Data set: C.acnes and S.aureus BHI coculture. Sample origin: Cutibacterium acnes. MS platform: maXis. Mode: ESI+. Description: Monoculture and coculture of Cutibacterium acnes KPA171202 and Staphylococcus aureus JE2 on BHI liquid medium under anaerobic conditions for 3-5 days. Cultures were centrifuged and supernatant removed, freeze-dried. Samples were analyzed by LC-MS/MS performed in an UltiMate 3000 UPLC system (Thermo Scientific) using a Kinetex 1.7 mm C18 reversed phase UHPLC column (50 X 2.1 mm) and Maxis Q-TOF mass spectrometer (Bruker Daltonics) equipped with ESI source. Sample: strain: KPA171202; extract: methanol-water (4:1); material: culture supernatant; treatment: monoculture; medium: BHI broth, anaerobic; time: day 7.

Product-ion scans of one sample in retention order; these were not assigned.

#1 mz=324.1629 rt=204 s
TOP: 272.1349 | MID: 112.0864 183.1484 200.1501 213.0858 229.1538 255.1094 271.1499 273.1381 | LOW: 174.1343 178.0896 183.1244 210.0886 254.1232

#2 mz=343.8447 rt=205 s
TOP: 110.0700 244.1643 | HIGH: 129.1011 147.1135 217.1327 341.1827 | MID: 120.0790 130.0847 201.1235 226.1555 240.1349 245.1680 262.1410 266.1591

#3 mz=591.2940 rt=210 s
TOP: 332.1448 | HIGH: 185.0904 223.1555 235.0929 251.1496 | MID: 110.0702 157.0979 178.1328 224.1552 314.1338 333.1501 361.1969 379.2090 591.2913

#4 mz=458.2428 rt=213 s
TOP: 203.1021 | MID: 129.1016 147.0777 204.1058 230.1151 239.1502 240.1340 242.1505 244.1288 373.1680 444.2491 | LOW: 131.1173 183.1465 355.1642

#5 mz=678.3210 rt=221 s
TOP: 244.1282 304.1031 322.1126 332.1455 417.1872 435.1964 | HIGH: 235.0841 389.1920 407.2021 678.3203 | MID: 147.0747 245.0749 333.1478 436.2016

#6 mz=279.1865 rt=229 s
TOP: 116.0698 129.1014 | HIGH: 230.1496 256.1664 | MID: 181.1335 183.1480 185.1635 197.1648 210.1599 212.1399 228.1721 231.1551 263.1737 270.1818

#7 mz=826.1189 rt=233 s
TOP: 622.0284 | HIGH: 188.0698 | MID: 205.0963 623.0308 | LOW: 146.0592 189.0738 206.0993 624.0304

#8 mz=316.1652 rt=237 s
TOP: 272.1353 | MID: 183.1227 200.1498 213.0863 229.1548 255.1072 273.1374 | LOW: 104.0525 112.0858 195.0757 227.1132

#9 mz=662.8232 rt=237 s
TOP: 203.1020 231.0966 | HIGH: 110.0715 116.0717 244.0923 253.1273 346.1250 475.1661 660.3202 662.8222 | MID: 235.1153 244.1296 245.0756 357.1440

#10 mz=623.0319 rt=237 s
TOP: 540.0060 623.0308 | HIGH: 393.9701 475.9920 477.9890 558.0170 | MID: 289.9427 331.9538 351.9608 413.9757 415.9727 455.9873 457.9838 541.0087

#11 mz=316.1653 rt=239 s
TOP: 272.1346 | MID: 159.1118 173.1279 183.1227 200.1502 213.0871 227.1139 229.1545 255.1073 273.1376 | LOW: 112.0846 157.1083 183.1472 195.0751

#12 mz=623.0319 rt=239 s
TOP: 540.0056 623.0310 | HIGH: 477.9897 558.0174 | MID: 289.9436 331.9532 351.9613 393.9692 413.9774 415.9716 455.9875 457.9836 475.9938 541.0084

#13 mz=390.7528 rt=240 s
TOP: 244.1291 | HIGH: 147.0749 181.1329 227.1027 | MID: 110.0705 129.1024 136.0761 169.1324 183.1485 197.1637 211.1437 245.1290 323.2429 341.2554

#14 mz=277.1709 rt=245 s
TOP: 183.1489 211.1440 | HIGH: 130.0502 169.1321 227.1022 244.1284 | MID: 115.0864 120.0791 147.0765 184.1522 197.1274 212.1472 228.1054 245.1318

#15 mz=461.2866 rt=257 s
TOP: 223.1551 229.1544 | HIGH: 110.0711 157.0971 178.1331 205.1008 251.1501 | MID: 136.0748 138.0650 183.1497 211.1438 224.1594 230.1584 | LOW: 234.1225

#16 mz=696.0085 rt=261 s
TOP: 428.2141 | HIGH: 230.1134 331.1619 429.2171 | MID: 120.0795 195.1118 212.1393 226.1177 278.1468 314.1343 323.1706 341.1824 395.2296 526.2675

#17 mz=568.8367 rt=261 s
TOP: 230.1131 | MID: 213.0865 226.1181 231.1161 339.2017 468.2444 | LOW: 129.1017 133.0599 243.1373 329.1806 440.2494 469.2472 553.3338 567.3129

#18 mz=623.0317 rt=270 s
TOP: 540.0048 623.0315 | HIGH: 475.9934 477.9888 558.0162 | MID: 331.9540 351.9595 393.9695 413.9773 415.9725 455.9870 541.0076 | LOW: 229.1530 289.9429

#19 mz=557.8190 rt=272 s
TOP: 136.0741 217.1327 235.1428 244.1639 245.1271 297.1544 315.1653 337.2216 365.2157 | HIGH: 155.0797 252.1328 263.1384 287.1696 400.2534

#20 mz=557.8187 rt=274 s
TOP: 136.0742 217.1332 235.1438 244.1647 297.1550 315.1661 337.2238 | HIGH: 228.1325 245.1280 287.1703 365.2187 400.2523 410.2407 428.2511

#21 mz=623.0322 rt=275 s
TOP: 540.0054 623.0315 | HIGH: 477.9891 558.0160 | MID: 331.9540 351.9597 393.9702 413.9760 415.9728 455.9868 457.9823 475.9934 541.0079 | LOW: 289.9427

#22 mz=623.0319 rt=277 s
TOP: 540.0061 623.0312 | HIGH: 393.9699 475.9931 477.9883 558.0165 | MID: 289.9428 331.9532 351.9603 413.9759 415.9724 455.9874 457.9835 541.0076

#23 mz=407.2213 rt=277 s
TOP: 183.1494 217.1180 | HIGH: 159.0768 187.0711 211.1431 312.1900 | MID: 136.0761 184.1528 197.1279 199.1084 215.1379 286.1384 294.1819 383.1946

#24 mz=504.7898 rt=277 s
TOP: 229.1544 230.1134 | MID: 136.0748 169.1324 197.1293 213.0872 215.1392 226.1181 230.1578 231.1163 249.1606 325.1860 339.2024 468.2455

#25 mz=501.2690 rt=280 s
TOP: 215.1381 | HIGH: 136.0745 155.0816 169.1325 181.0972 197.1268 229.1544 230.1143 272.1586 292.1275 | MID: 127.0865 226.1200 310.2133 421.1748

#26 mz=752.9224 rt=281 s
TOP: 215.1384 489.2331 751.3635 | HIGH: 263.1390 326.1703 340.1607 453.2438 638.3482 653.3596 | MID: 226.1175 261.1228 490.2357 635.3521 654.3622

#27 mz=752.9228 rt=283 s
TOP: 215.1384 489.2336 751.3658 | HIGH: 263.1385 340.1606 453.2444 638.3487 653.3597 | MID: 316.1849 326.1717 344.1809 490.2366 635.3499 654.3646

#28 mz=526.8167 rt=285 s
TOP: 229.1540 | HIGH: 244.1283 | MID: 155.0812 230.1576 245.1322 | LOW: 127.0854 147.0751 169.1325 183.1485 186.1233 217.1330 284.1282 376.2208 410.2475

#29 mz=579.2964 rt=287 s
TOP: 229.1536 | MID: 120.0816 167.0801 169.0956 183.1496 212.1042 230.1565 256.1284 309.1482 314.1494 325.1835 534.2172 | LOW: 155.0803 189.1199

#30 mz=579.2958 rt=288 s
TOP: 229.1534 | MID: 120.0788 155.0816 189.1248 212.1000 230.1144 230.1586 244.1289 309.1418 534.2211 | LOW: 185.1644 235.1043 244.1623 373.1729

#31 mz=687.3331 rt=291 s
TOP: 229.1540 | HIGH: 440.2491 | MID: 212.1024 217.0810 230.1570 288.1180 343.1968 441.2520 534.2183 647.3025 | LOW: 167.0807 309.1451 516.2083 619.2741

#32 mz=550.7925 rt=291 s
TOP: 230.1129 | HIGH: 337.2221 365.2171 | MID: 136.0746 155.0809 183.1479 213.0866 217.1325 231.1160 235.1432 245.1284 252.1341 263.1378 399.2011

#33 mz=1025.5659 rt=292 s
TOP: 827.4281 | HIGH: 583.3232 781.4597 828.4313 1025.5654 | MID: 245.1148 342.1811 373.1717 455.2660 584.3258 653.4009 682.3925 782.4625 829.4346

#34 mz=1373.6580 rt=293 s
TOP: 440.2497 934.4139 1373.6573 | HIGH: 935.4100 | MID: 229.1560 441.2542 553.3268 554.3278 755.4020 916.4116 917.3989 936.4165 1086.5553 1145.5066

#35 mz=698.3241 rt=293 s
TOP: 229.1545 | HIGH: 217.0815 440.2511 | MID: 169.0961 183.1478 189.0869 212.1016 230.1148 230.1568 244.1276 288.1196 441.2524 534.2198 | LOW: 211.1412

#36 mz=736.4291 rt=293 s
TOP: 213.1228 | MID: 214.1256 229.1526 440.2490 | LOW: 200.1404 228.1327 230.1123 230.1600 244.1269 288.1176 312.1900 638.3478

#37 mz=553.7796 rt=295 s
TOP: 230.1134 | HIGH: 136.0743 337.2213 365.2180 | MID: 116.0696 155.0805 183.1486 213.0857 217.1338 231.1156 233.1283 235.1444 245.1279 252.1325

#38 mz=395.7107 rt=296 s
TOP: 136.0737 155.0816 217.1317 229.1541 233.1284 245.1275 261.1234 | HIGH: 120.0804 290.1495 302.1498 318.1428 | MID: 262.1275 286.1747 390.1832

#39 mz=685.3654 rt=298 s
TOP: 229.1544 | HIGH: 230.1569 685.3694 | MID: 155.0799 167.0807 197.1253 212.1021 217.0822 230.1159 243.1339 288.1172 338.1325 437.2052 572.2808

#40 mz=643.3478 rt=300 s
TOP: 166.0517 244.1299 344.1809 | HIGH: 227.1037 229.1531 245.1279 279.1346 319.2101 455.2598 505.2308 583.3254 | MID: 211.1428 325.1864 342.1805

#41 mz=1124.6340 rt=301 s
TOP: 781.4590 926.4970 927.4985 1124.6327 | HIGH: 583.3228 782.4638 | MID: 342.1804 344.1819 455.2650 472.2403 584.3256 653.4014 783.4625 928.5015

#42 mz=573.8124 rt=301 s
TOP: 171.1486 199.1430 344.1811 474.7442 | HIGH: 199.1073 217.1331 227.1013 426.2165 455.2660 475.2448 | MID: 229.1199 342.1817 426.7204 475.7458

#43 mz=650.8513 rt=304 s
TOP: 230.1134 | HIGH: 201.1233 300.1906 365.2206 | MID: 173.1278 183.1465 213.0850 229.1537 231.1152 244.1286 252.1335 337.2222 594.3279 609.3364

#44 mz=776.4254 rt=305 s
TOP: 245.1138 | HIGH: 279.0914 351.2013 496.2744 583.3226 | MID: 229.1514 230.1138 246.1169 331.1597 379.1976 584.3246 626.3490 707.4056 725.4198

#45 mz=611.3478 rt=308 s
TOP: 245.1129 | MID: 169.1335 197.1273 199.1409 227.1012 229.1549 246.1160 296.1955 342.1814 355.1589 395.2666 455.2642 583.3226 584.3204

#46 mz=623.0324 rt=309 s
TOP: 540.0059 623.0317 | HIGH: 393.9703 455.9879 475.9931 477.9894 558.0164 | MID: 289.9428 331.9538 351.9597 413.9762 415.9722 457.9841 541.0082

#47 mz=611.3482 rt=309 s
TOP: 245.1117 | HIGH: 197.1277 199.1440 455.2677 583.3242 | MID: 120.0800 199.1075 227.1028 229.1536 246.1168 296.1960 342.1790 344.1820 584.3246

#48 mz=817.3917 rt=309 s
TOP: 629.2443 727.2173 | HIGH: 244.1301 728.2261 808.4930 | MID: 228.1716 259.0920 580.1719 581.3315 630.2418 680.3957 729.2162 809.4958 817.3862

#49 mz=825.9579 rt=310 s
TOP: 344.1809 | HIGH: 227.1027 583.3239 707.4092 725.4217 726.4234 | MID: 230.1146 296.1978 331.1589 345.1816 395.2649 440.2522 584.3285 626.3505

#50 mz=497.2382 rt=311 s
TOP: 116.0686 136.0749 230.0781 233.1270 358.1354 | HIGH: 183.1478 202.0830 226.0815 229.1555 247.0997 248.1397 261.1222 266.1132 340.1245

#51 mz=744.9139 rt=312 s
TOP: 229.1544 437.2028 | HIGH: 169.1333 338.1340 409.2079 | MID: 197.1284 230.1574 310.2145 410.2122 438.2070 550.2891 607.3102 624.8789 686.3958

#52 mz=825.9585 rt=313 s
TOP: 344.1816 | HIGH: 227.1047 583.3277 707.4040 725.4185 | MID: 229.1529 230.1122 244.1286 331.1603 345.1813 584.3261 608.3389 626.3524 726.4202

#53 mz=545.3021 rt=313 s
TOP: 201.1230 229.1548 | HIGH: 173.1290 217.1322 245.1278 300.1916 383.2283 | MID: 155.0806 215.1375 230.1561 235.1419 286.1769 384.2320 399.2028

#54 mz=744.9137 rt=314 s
TOP: 229.1540 437.2027 | HIGH: 169.1330 338.1344 409.2079 | MID: 197.1277 230.1569 339.1368 410.2109 438.2077 550.2884 607.3112 625.3760 686.3972

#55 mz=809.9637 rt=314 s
TOP: 360.1913 | HIGH: 361.1943 | MID: 263.1381 | LOW: 200.1407 228.1361 264.1441 362.1980 459.2610 638.3507

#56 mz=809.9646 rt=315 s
TOP: 360.1915 | HIGH: 361.1936 | MID: 263.1379 264.1413 | LOW: 197.1260 200.1403 362.1951 459.2587 638.3521 639.3508

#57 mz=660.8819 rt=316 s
TOP: 344.1810 | HIGH: 199.1083 227.1018 296.1984 583.3245 | MID: 197.1266 229.1553 247.1318 342.1828 345.1832 395.2621 472.2962 555.3300 584.3287

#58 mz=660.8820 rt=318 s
TOP: 245.1135 344.1826 583.3229 | HIGH: 227.1021 296.1949 342.1830 455.2624 | MID: 197.1264 199.1065 229.1190 247.1297 345.1849 395.2626 427.2697

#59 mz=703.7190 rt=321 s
TOP: 200.1394 245.1128 | HIGH: 228.1351 583.3271 | MID: 155.1181 183.1135 197.1288 229.1586 230.1129 244.1296 296.1961 326.1743 638.3525 644.0058

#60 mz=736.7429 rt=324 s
TOP: 200.1379 228.1339 344.1816 583.3243 | HIGH: 227.1017 | MID: 197.1249 199.1073 201.1412 342.1801 345.1840 455.2635 474.7429 584.3259 638.3513

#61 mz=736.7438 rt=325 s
TOP: 200.1388 344.1799 | HIGH: 227.1019 228.1346 583.3219 | MID: 183.1151 199.1051 201.1410 229.1180 296.1974 345.1862 584.3267 638.3549 639.3518

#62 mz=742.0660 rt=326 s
TOP: 200.1393 | HIGH: 228.1344 | MID: 183.1130 201.1409 211.1456 227.1031 229.1288 230.1134 244.1286 325.1859 344.1842 475.2397 583.3205 666.3560

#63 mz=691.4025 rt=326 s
TOP: 227.1018 344.1803 583.3235 | HIGH: 199.1086 211.1424 215.1392 229.1164 229.1547 326.1701 342.1791 343.1796 345.1848 455.2659 584.3241

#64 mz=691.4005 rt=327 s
TOP: 215.1394 344.1805 583.3223 | HIGH: 227.1007 272.1599 280.1638 342.1814 393.2515 421.2437 478.2648 584.3252 | MID: 244.1295 345.1837 385.2440

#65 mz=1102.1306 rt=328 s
TOP: 344.1810 | HIGH: 227.1034 926.4987 | MID: 200.1367 345.1842 358.1956 472.2392 583.3240 638.3502 679.2626 821.4432 843.4238 927.4938 928.5129

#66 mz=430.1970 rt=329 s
TOP: 197.1276 215.1372 225.1251 380.6616 | HIGH: 198.1317 205.0809 272.1595 310.1573 316.1484 381.1682 395.2220 423.1919 430.1962 | MID: 296.1662

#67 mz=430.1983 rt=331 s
TOP: 197.1286 205.0811 | HIGH: 225.1247 | MID: 145.0621 159.0746 170.0416 187.0718 198.1311 215.1377 244.1343 310.1619 340.1526 380.6632 381.1662

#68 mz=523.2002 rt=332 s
TOP: 394.1608 523.2018 | HIGH: 348.1501 376.1483 395.1599 | MID: 110.0703 170.0424 197.0921 229.1509 247.1046 265.1108 281.0710 360.1987 477.1890

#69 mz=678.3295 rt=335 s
TOP: 229.1532 | HIGH: 199.0702 534.2170 | MID: 167.0823 185.0934 212.1045 230.1569 244.1287 245.1319 314.1550 367.1575 440.2503 516.2201 647.2981

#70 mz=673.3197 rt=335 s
TOP: 244.1295 | HIGH: 147.0762 267.1325 | MID: 227.1025 245.1321 | LOW: 142.0858 169.1000 183.1473 197.1257 226.1229 229.1180 229.1564 268.1333 379.1861

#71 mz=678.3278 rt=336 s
TOP: 229.1559 | HIGH: 199.0696 244.1275 440.2504 534.2173 | MID: 167.0837 183.1474 212.1019 230.1111 245.1337 270.1096 343.1909 601.2493 647.3024

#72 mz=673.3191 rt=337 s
TOP: 244.1280 | HIGH: 147.0757 267.1343 | MID: 227.1062 245.1306 | LOW: 130.0466 181.0987 187.1092 197.0968 226.1186 229.1534 261.1202 408.1850 504.2465

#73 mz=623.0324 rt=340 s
TOP: 540.0061 623.0314 | HIGH: 393.9703 455.9876 475.9931 477.9894 558.0168 | MID: 289.9443 331.9544 351.9590 413.9781 415.9719 457.9836 541.0094

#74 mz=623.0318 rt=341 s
TOP: 540.0054 623.0308 | HIGH: 393.9702 455.9880 475.9940 477.9879 558.0153 | MID: 289.9428 331.9536 351.9598 413.9772 415.9728 457.9836 541.0089

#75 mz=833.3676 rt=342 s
TOP: 260.1240 | HIGH: 340.1524 383.1888 411.1880 | MID: 136.0737 185.0929 225.1253 229.1536 230.1176 261.1268 412.1924 423.1895 546.2516 574.2480

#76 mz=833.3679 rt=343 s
TOP: 260.1241 | HIGH: 340.1495 411.1881 | MID: 129.1021 136.0760 185.0874 197.1281 226.1201 229.1603 245.1119 261.1271 341.1541 383.1941 574.2452

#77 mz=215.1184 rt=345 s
TOP: 215.1187 | HIGH: 121.0750 | MID: 116.0665 122.0789 139.0854 155.0726 174.0936 199.0838 200.0887 | LOW: 157.0682 188.1086 202.9353 212.1029 213.1054

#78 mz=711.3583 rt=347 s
TOP: 428.2137 | HIGH: 244.1300 323.1704 331.1599 429.2163 673.3337 | MID: 230.1108 295.1770 419.2265 526.2684 599.3138 617.3207 698.3879 699.3958

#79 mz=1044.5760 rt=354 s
TOP: 245.1136 | HIGH: 827.4276 | MID: 244.1332 246.0994 344.1804 360.1966 438.1310 455.2698 486.2466 583.3221 828.4310 | LOW: 230.1491 851.9791 904.2104

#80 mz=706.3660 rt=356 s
TOP: 230.1134 | HIGH: 337.2242 365.2201 383.2283 411.2239 | MID: 136.0766 183.1498 213.0850 231.1144 312.1578 412.2312 574.2874 594.3246 609.3433

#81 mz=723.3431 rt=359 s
TOP: 229.1537 | HIGH: 212.1032 289.1035 360.1395 440.2476 534.2167 | MID: 146.0815 167.0818 213.1006 230.1567 292.1234 441.2545 516.2125 647.3154

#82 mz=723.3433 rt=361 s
TOP: 229.1543 | HIGH: 212.1031 534.2208 | MID: 230.1139 230.1585 289.1051 343.1970 360.1371 401.1855 440.2518 441.2547 535.2173 647.3035 673.2808

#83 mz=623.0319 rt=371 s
TOP: 540.0056 623.0314 | HIGH: 393.9707 475.9934 477.9889 558.0162 | MID: 289.9437 331.9546 351.9604 413.9767 415.9717 455.9868 457.9833 541.0096

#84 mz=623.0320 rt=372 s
TOP: 540.0057 623.0314 | HIGH: 393.9710 455.9870 475.9941 477.9892 558.0159 | MID: 289.9443 331.9520 351.9617 413.9760 415.9731 457.9835 541.0084

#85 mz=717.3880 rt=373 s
TOP: 245.1143 | HIGH: 381.2109 409.2073 508.2776 583.3231 | MID: 229.1511 246.1153 310.1369 342.1727 455.2686 509.2751 584.3268 607.3514 682.3861

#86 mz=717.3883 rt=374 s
TOP: 245.1139 | HIGH: 409.2084 508.2776 583.3250 | MID: 169.1308 229.1518 246.1145 310.1396 342.1851 381.2109 410.2097 427.2707 480.2779 584.3241

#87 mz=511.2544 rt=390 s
TOP: 227.1186 255.1131 | MID: 116.0676 228.1218 229.1517 256.1136 283.1107 | LOW: 130.0654 179.0493 209.0951 349.1448 397.1579 450.2099 470.2164

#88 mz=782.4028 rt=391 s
TOP: 782.4020 | HIGH: 229.1540 | MID: 165.0734 186.0915 230.1140 244.1268 323.1118 342.1398 383.1968 455.7118 517.2217 644.0043 654.3484 655.3696

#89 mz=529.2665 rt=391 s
TOP: 227.1190 255.1136 | HIGH: 283.1066 | MID: 130.0633 228.1195 229.1528 245.1119 256.1172 284.1082 | LOW: 97.0818 130.0479 153.0635 170.0573 513.2542

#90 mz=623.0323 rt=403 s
TOP: 540.0065 623.0317 | HIGH: 393.9701 455.9870 475.9936 477.9902 558.0174 | MID: 289.9433 331.9517 351.9594 353.9546 413.9774 415.9730 541.0082

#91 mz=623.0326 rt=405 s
TOP: 540.0065 623.0321 | HIGH: 393.9706 475.9935 477.9887 558.0149 | MID: 289.9421 331.9539 351.9612 413.9777 415.9734 455.9874 457.9824 541.0078
